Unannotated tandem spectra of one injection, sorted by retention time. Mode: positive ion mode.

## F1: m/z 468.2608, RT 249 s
344.1719 100
110.0712 26
343.1667 18
285.1567 14
345.1783 12
156.0766 9
274.9450 9
271.1382 8
86.0956 7
194.9356 7
121.0867 6
166.0899 6
404.2784 6
216.9316 5
180.1046 5
411.1523 5
341.2375 5

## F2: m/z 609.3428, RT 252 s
467.2391 100
466.2343 69
591.3159 33
468.2507 32
359.1645 27
593.3217 12
469.2598 10
343.1646 9
360.1630 9
592.3230 8
344.1713 7
116.0694 6
394.2078 6
502.1485 6
464.2137 5
409.1380 5
438.2081 5
201.1270 5
473.5228 5
250.9489 5
407.2185 5
456.2163 5

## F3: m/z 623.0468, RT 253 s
540.0051 100
477.9891 34
558.0158 34
475.9947 22
455.9870 19
393.9741 15
413.9790 13
415.9705 12
331.9535 9
541.0067 8
289.9460 7
351.9586 6
457.9822 5
353.9550 4

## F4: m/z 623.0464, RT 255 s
540.0057 100
477.9874 37
558.0178 32
455.9863 18
475.9910 18
393.9702 18
413.9761 14
541.0095 11
415.9721 10
331.9529 8
351.9633 6
395.9681 5
478.9847 5
269.9373 4

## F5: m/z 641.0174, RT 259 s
500.2415 100
229.1561 80
622.0200 47
308.9267 44
377.1773 38
639.2903 38
602.0209 37
360.7311 32

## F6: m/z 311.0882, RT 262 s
156.0771 100
108.0447 73
92.0498 48
156.0112 28
154.0614 16
173.0592 15
141.0529 11
157.0789 8
127.0503 6
245.1023 6
218.0235 6
230.0806 6
109.0492 5
155.0682 5
65.0387 5
110.0597 5
93.0535 5
80.0494 4
124.0500 3
157.0484 3
113.0583 3
125.0574 2

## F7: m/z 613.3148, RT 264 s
490.2335 100
491.2364 75
365.1463 65
366.1506 63
202.0853 52
492.2449 51
325.1549 46
313.1523 32
344.1712 28
180.0996 26
493.2534 21
321.1685 20
367.1600 20
327.1714 19
506.2077 15
571.3330 15
446.2328 15
315.1728 14
281.1586 13
507.2061 12
368.1694 12
593.3120 12

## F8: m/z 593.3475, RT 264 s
344.1731 100
343.1657 64
345.1765 23
468.2492 23
469.2557 17
470.2604 5
591.3173 4
346.1790 3

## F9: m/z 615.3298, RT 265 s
491.2377 100
490.2311 92
366.1540 58
492.2426 58
365.1493 58
325.1540 40
367.1609 30
593.3333 28
202.0847 27
613.2964 25
315.1679 20
344.1733 17
313.1541 17
506.1989 15
446.2381 14
493.2477 14
594.3322 12
279.1465 11
190.0856 10
321.1512 10
327.1643 9
374.2189 9

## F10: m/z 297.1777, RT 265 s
285.1597 100
126.0919 67
124.0760 40
164.0700 35
110.0590 33
270.1385 26
286.1619 25
180.1007 25
211.1270 24
125.0824 23
83.0858 23
283.1426 21
212.1292 20
271.1456 19
166.0900 15
225.1385 15
136.0753 13
250.9379 13
84.0884 12
121.0843 10
96.0810 9
123.0754 8

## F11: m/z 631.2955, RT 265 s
506.1960 100
507.1953 45
401.1384 22
508.2084 22
399.1295 19
524.2083 13
387.1303 12
622.0323 12
400.1380 10
344.1718 10
512.2190 8
382.1238 8
383.1251 7
468.2206 7
468.2455 7
593.3314 6
629.2759 6
510.2179 6
359.1338 6
317.2012 5
478.8297 5
480.2016 5

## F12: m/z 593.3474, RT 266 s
344.1725 100
343.1654 83
345.1773 28
468.2492 20
470.2632 18
469.2558 16
591.3165 9
471.2675 4
346.1803 4
466.2333 4
467.2387 3

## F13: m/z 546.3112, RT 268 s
180.0484 100
168.1018 19
180.0989 15
472.2297 11
236.1103 11
181.0542 10
152.0549 9
166.0881 8
324.8964 7
254.1125 7
361.1239 6
182.0607 5
90.9781 5
528.2872 5
446.8199 5

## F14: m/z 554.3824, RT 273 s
162.0763 100
144.0648 48
126.0559 20
357.2754 19
96.0431 14
163.0830 12
72.0444 9
98.0613 8
99.0409 7
400.0291 7
163.1532 7
180.1067 7
268.0167 6
81.0692 6
425.0428 6

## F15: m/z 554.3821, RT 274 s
162.0762 100
144.0658 30
126.0552 21
72.0448 16
96.0444 15
357.2767 7
163.0790 7
127.0387 6
98.0595 5
84.0450 3
70.0656 3
114.0548 2
145.0672 2
127.0574 2
201.1645 2
215.1801 2
116.0697 2
339.2717 2
102.0540 2

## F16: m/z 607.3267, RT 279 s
180.1025 100
303.1693 59
304.1714 19
301.1535 15
181.1051 12
347.1635 10
484.2601 10
482.2343 9
90.9765 7
305.1859 6
129.1077 6
288.0139 5

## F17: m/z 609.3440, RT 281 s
180.1027 100
303.1718 42
301.1538 14
304.1769 12
317.1602 6
358.1879 5
466.2383 4

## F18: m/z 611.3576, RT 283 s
180.1017 100
303.1719 56
181.1062 10
182.0805 9
304.1720 8
124.0752 8
361.1756 6
486.2619 5
317.1560 5
188.9235 4
484.2393 3

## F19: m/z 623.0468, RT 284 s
540.0056 100
477.9897 35
558.0159 30
475.9956 23
455.9854 20
413.9769 16
393.9724 15
331.9573 13
415.9725 13
541.0082 11
457.9857 8
351.9589 6
500.2384 5
559.0175 5
478.9846 4

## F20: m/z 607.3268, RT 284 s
180.1023 100
303.1730 29
301.1593 22
287.1430 12
288.1412 8
126.0906 8
447.0972 6
182.0786 6
110.0802 6
359.1603 6
484.2544 6
181.1056 5
244.1689 5
565.0655 5

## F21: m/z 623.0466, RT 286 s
540.0067 100
477.9910 37
558.0175 35
475.9938 21
393.9719 19
455.9882 16
413.9767 15
541.0073 12
415.9717 11
331.9553 7
377.1737 6
478.9846 6
351.9626 6
457.9823 5

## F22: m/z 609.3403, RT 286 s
180.1017 100
303.1711 45
133.0872 28
89.0595 19
102.0673 12
124.0755 12
181.1050 11
196.0906 8
182.0838 8
304.1777 7
188.0990 6
146.0931 6
317.1535 6
481.2658 6
557.3182 5
166.0892 5
484.2351 5
131.0701 5
190.1209 5
221.1375 5
305.1898 5
561.2039 5

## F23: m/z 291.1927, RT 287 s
91.0545 100
92.0580 12
291.1898 11
200.1280 5
150.8933 5
136.0747 4
199.1243 4
127.0069 4
143.9928 4
201.1357 4

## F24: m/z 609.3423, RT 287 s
180.1019 100
303.1703 45
484.2386 12
102.0685 11
133.0855 8
124.0761 7
485.2546 5
304.1786 5
348.1606 5
73.0279 4
305.1853 4
413.7166 4
301.1551 4
182.0784 3
509.3122 3
258.1409 3
356.6617 3
556.5645 3

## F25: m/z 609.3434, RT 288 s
180.1028 100
303.1696 20
181.1052 12
484.2425 8
124.0759 6
87.0412 4
182.0806 4
301.1526 3
182.1103 3
485.5179 3
485.2474 3
188.1043 3
299.1500 3
304.1788 3
317.1518 3

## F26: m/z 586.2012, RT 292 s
464.2187 100
465.2274 93
466.2318 65
133.0858 65
89.0608 41
177.1130 37
144.0762 22
124.0821 17
102.0667 15
87.0435 15
523.9959 14
146.0948 12
348.2084 10
221.1381 10
392.1964 8
421.2225 8
463.2254 8

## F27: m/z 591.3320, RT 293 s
466.2343 100
464.2181 46
465.2240 37
467.2380 27
299.1384 26
421.2360 10
348.2100 9
406.2123 8
344.1759 8
589.3008 8
300.1425 7
447.2157 7
343.1646 7
392.1956 7
468.2410 7
346.1908 6
349.2061 5
405.2010 4
89.0592 4
133.0860 3
448.2176 3
180.1031 2

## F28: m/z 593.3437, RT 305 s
344.1734 100
343.1635 65
593.3369 38
180.1020 27
345.1787 27
470.2610 16
591.3077 9
90.9776 9
468.2512 8
166.0875 8
511.2136 8
393.2123 7
413.2300 7
493.1897 7
102.0697 7
262.9231 7
162.9179 6
509.1794 6
346.1833 6
100.9496 6
443.2155 6
412.2264 6

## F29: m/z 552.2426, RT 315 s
413.2364 100
529.2139 81
395.2260 66
511.2044 45
431.2464 35
493.1930 31
414.2393 25
449.2586 23
411.2245 22
530.2138 22
396.2269 19
512.2120 16
547.2238 15
494.1949 15
429.2305 12
432.2538 12
531.2161 11
393.2088 10
99.9868 8
303.1294 7
450.2587 7
107.0868 7

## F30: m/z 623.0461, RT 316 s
540.0061 100
477.9893 42
558.0173 32
475.9957 23
455.9902 19
393.9695 19
415.9761 14
413.9770 14
541.0093 13
331.9542 11
351.9607 6
289.9431 6
353.9525 5
457.9833 5
478.9881 5

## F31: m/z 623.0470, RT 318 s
540.0067 100
477.9890 38
558.0150 31
455.9876 21
415.9721 19
393.9697 17
475.9917 15
413.9767 12
541.0062 11
351.9601 11
331.9542 7
478.9897 7
457.9827 6
559.0172 5
287.9456 5
391.9774 5

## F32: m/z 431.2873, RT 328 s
429.2620 100
312.0725 55
188.9158 53

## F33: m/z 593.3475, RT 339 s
180.1023 100
303.1713 48
304.1734 13
343.1645 11
344.1710 10
181.1043 9
468.2470 9
124.0755 7
305.1767 3
469.2502 2

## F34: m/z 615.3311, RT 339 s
313.1521 100
325.1541 42
202.0858 40
615.3221 27
314.1562 23
292.0918 14
278.0731 12
490.2304 11
456.1733 10
315.1576 8
147.0807 7
326.1581 7
281.1605 7
503.0074 6
447.2375 6
458.0392 6
146.0607 6
288.9254 5
93.0623 5
293.0967 5
348.1306 5
457.1674 5

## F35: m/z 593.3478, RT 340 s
180.1021 100
303.1702 47
181.1047 11
304.1725 9
124.0753 7
468.2506 6
344.1728 5
343.1667 5
470.2643 4
345.1793 2

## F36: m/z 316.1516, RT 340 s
180.1018 100
240.0591 20
222.0433 16
206.0508 14
204.0350 11
242.0733 11
224.0588 9
181.1081 7
124.0759 6
138.0901 6
258.0633 6
121.0899 4
232.9337 2
236.0619 2
241.0620 2
126.0910 2
218.0520 2
288.1010 2
164.0561 2
212.9459 2

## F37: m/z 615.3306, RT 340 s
313.1519 100
325.1514 64
202.0837 64
315.1662 24
314.1547 24
292.0892 10
180.1021 9
326.1518 8
327.1665 7
281.1622 6
316.1744 5
492.2495 5
490.2351 5
367.1560 5
278.0725 4
456.1715 4
303.1714 4
146.0609 4
203.0866 3
438.1682 3
368.1590 3

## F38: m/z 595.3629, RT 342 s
180.1021 100
303.1705 34
181.1053 12
304.1750 6
470.2654 6
124.0761 4
305.1855 3
345.1823 2

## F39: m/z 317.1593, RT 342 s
180.1025 100
206.0495 21
242.0715 16
224.0611 15
204.0317 12
240.0530 11
222.0437 10
181.1043 8
124.0764 7
258.0659 4
138.0928 4
303.1692 3
121.0882 2
237.0294 2

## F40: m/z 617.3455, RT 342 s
313.1523 100
202.0842 59
325.1519 54
315.1684 49
540.0044 23
314.1559 16
326.1562 15
327.1654 15
180.1014 12
477.9872 10
316.1715 9
558.0164 9
438.1631 7
203.0853 7
475.9991 6
146.0558 5
393.9713 5
413.9799 5
303.1704 5
148.0740 4
292.0869 4
281.1623 4

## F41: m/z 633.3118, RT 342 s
365.1387 100
508.2122 91
347.1262 84
454.2047 64
349.1412 53
329.1193 50
367.1560 45
510.2260 41
331.1329 35
455.2024 27
470.1573 26
366.1430 22
385.1435 19
377.1404 19
292.0887 18
180.1043 18
348.1296 17
511.2307 17
452.1384 16
509.2184 15
401.1440 15
330.1231 13

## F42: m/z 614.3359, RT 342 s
313.1530 100
325.1534 52
315.1687 36
327.1674 21
303.1702 18
180.1016 17
314.1545 16
202.0842 10
326.1539 7
305.1833 7
304.1769 6
316.1691 4
438.1633 4
456.1794 4
508.2192 3
148.0709 3
328.1696 3
281.1609 3
292.0872 3
470.2695 2
181.1052 2
544.9842 2

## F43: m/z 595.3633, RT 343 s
180.1022 100
303.1705 25
181.1056 11
305.1859 4
304.1732 4
470.2657 3
124.0759 3

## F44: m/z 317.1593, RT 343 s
180.1021 100
206.0498 17
224.0574 14
204.0345 12
242.0705 11
240.0546 9
181.1054 7
124.0742 6
258.0615 6
222.0416 5
138.0916 5
134.0989 2

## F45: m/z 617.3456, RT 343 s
315.1678 100
202.0840 80
313.1528 72
325.1526 40
327.1689 27
540.0070 26
316.1707 16
314.1583 15
180.1013 14
203.0865 10
558.0156 9
148.0733 8
326.1573 8
328.1726 7
477.9895 7
393.9729 5
415.9757 5
413.9752 5
475.9937 5
438.1602 4
146.0582 4
615.3146 4

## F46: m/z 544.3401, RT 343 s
490.2944 100
337.2518 92
227.1450 34
319.2398 26
236.0899 20
209.1329 20
491.2951 19
199.1487 18
213.1659 18
162.1130 18
338.2525 13
121.1001 11
227.1788 11
197.1315 10
157.1004 10
211.1487 9
218.0850 9
147.1175 9
237.1642 8
295.2409 8
380.1878 8
223.1453 7

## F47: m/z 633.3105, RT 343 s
367.1554 100
365.1393 75
349.1438 73
347.1279 69
510.2278 57
508.2133 57
180.1016 46
329.1165 46
452.1403 42
331.1317 36
470.1519 33
454.2013 31
292.0888 29
456.2181 28
509.2155 26
350.1502 20
631.2834 18
294.0857 17
368.1564 17
377.1367 14
385.1421 13
455.1976 13

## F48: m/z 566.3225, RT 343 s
548.2971 100
180.1012 66
162.1138 43
468.5555 38
549.3136 35
309.7739 34
345.1355 33

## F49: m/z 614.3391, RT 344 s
313.1529 100
325.1535 58
180.1026 27
315.1658 27
202.0838 17
303.1703 14
327.1710 11
314.1545 11
326.1548 9
305.1877 6
282.1647 4
510.2221 3
316.1765 3
292.0884 3
468.2574 2
304.1632 2
508.2190 2
203.0870 2
490.2354 2

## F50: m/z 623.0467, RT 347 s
540.0068 100
558.0206 38
477.9890 37
475.9931 25
455.9872 21
393.9716 19
541.0118 15
415.9722 11
331.9543 9
413.9796 8
457.9869 6
351.9620 5
294.0858 5
395.9630 5

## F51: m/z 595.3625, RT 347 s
180.1022 100
303.1702 34
181.1055 15
124.0754 8
304.1727 7
343.1620 6
305.1865 6
344.1841 3
468.2572 3
123.0419 3
454.9576 3
392.8764 3
470.2624 3
345.1727 3
593.3345 2
170.1897 2
99.9859 2
435.9449 2

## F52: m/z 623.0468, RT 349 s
540.0070 100
558.0178 34
477.9893 32
413.9780 17
475.9923 16
455.9882 15
393.9698 13
415.9716 11
541.0082 10
351.9616 10
331.9535 7
440.1579 5
457.9816 5
353.9535 5
478.9919 5

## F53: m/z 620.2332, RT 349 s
540.0062 100
558.0165 34
477.9907 30
475.9963 21
438.1638 20
455.9894 15
415.9692 12
393.9693 11
456.1700 10
413.9773 10
541.0071 9
292.0907 8
351.9585 7
280.0710 6
457.1758 6
440.1604 6
294.0868 5
331.9599 5
329.9594 5
457.9842 4
420.1506 4
353.9575 4

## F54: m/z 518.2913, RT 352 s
431.2495 100
413.2380 69
449.2559 46
414.2396 26
395.2238 24
432.2458 18
450.2636 17
396.2355 12
415.2408 9
433.2570 8
467.2712 6
495.2643 5
451.2653 5
496.2584 4
98.0962 3

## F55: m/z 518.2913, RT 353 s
431.2473 100
449.2575 81
413.2376 60
467.2670 32
432.2520 27
414.2445 25
450.2581 21
395.2254 18
468.2656 8
477.2479 6
447.2420 5
495.2630 5
396.2262 5
433.2506 4
496.2693 4
465.2511 4
485.2730 4
448.2435 3
417.2308 3
109.0999 2
500.2376 2
451.2622 2

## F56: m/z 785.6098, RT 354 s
357.2802 100
358.2810 33
375.2896 13
339.2689 12
376.2933 5
340.2702 4
359.2790 4
223.1665 4
195.1348 3
321.2545 3
235.1710 3
357.1480 2
341.2814 2
161.1343 2
247.1658 2

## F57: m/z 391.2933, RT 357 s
145.1012 100
309.2580 95
199.1484 49
355.2628 46
107.0861 35
149.1322 34
147.1165 30
213.1649 30
159.1168 28
201.1639 27
215.1802 26
119.0859 22
161.1316 22
133.1015 21
227.1777 20
337.2530 20
310.2602 19
105.0702 19
95.0864 18
109.1015 17
121.1016 17
93.0698 15

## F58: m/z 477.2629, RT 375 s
431.2464 100
449.2571 73
413.2335 63
432.2512 43
395.2284 27
450.2580 26
415.2831 20
468.2679 19
467.2678 16
414.2378 16
396.2237 16
416.2933 15
433.2550 14
105.0689 10
107.0869 8
437.2642 8
200.1532 7
413.7401 7
129.0737 7
451.2845 6
305.1497 6
371.1915 5

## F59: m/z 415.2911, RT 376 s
413.2354 100
357.2790 97
395.2248 80
396.2289 59
147.1158 57
133.1021 52
149.1333 50
135.1162 46
358.2843 41
109.1006 40
121.1011 40
247.1719 38
201.1628 35
81.0697 34
215.1790 34
107.0863 33
161.1349 27
105.0697 27
221.1537 24
93.0696 23
95.0856 23
175.1471 20

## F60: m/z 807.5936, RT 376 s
415.2818 100
416.2858 27
433.2923 15
357.2792 10
608.9202 5
417.2878 5
608.4191 5
434.2978 4
358.2825 3

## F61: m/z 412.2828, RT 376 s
357.2794 100
358.2826 18
215.1788 5
135.1170 5
149.1310 5
275.2001 5
359.2905 4
107.0859 4
321.2552 4
147.1183 4
395.2244 4
161.1330 3
235.1712 3
261.1828 3
247.1695 3
181.1241 3
175.1451 3
177.1616 3
339.2660 3
189.1651 3
221.1523 3
121.1006 2

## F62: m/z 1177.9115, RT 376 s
785.5923 100
357.2790 77
786.5959 55
375.2895 37
358.2826 20
787.6000 16
376.2926 11
767.5815 11
393.3000 7
768.5867 5
788.6048 3
339.2682 3
359.2866 2

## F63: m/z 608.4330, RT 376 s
357.2786 100
358.2829 24
412.2710 8
449.2569 8
403.2691 7
339.2679 5
412.7730 5
359.2858 4
431.2476 4
599.4141 4
421.2766 4
403.7695 3
467.2704 3
450.2524 3
590.4059 3
421.7784 2
600.4146 2

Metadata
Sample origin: Homo sapiens
Acquired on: maXis
Preparation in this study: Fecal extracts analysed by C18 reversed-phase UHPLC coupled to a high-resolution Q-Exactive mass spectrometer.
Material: feces
Clinical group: ulcerative colitis
Dataset: IBD Severity Part 2 Human Samples
Tags: Human, IBD, Fecal, Serum
MassIVE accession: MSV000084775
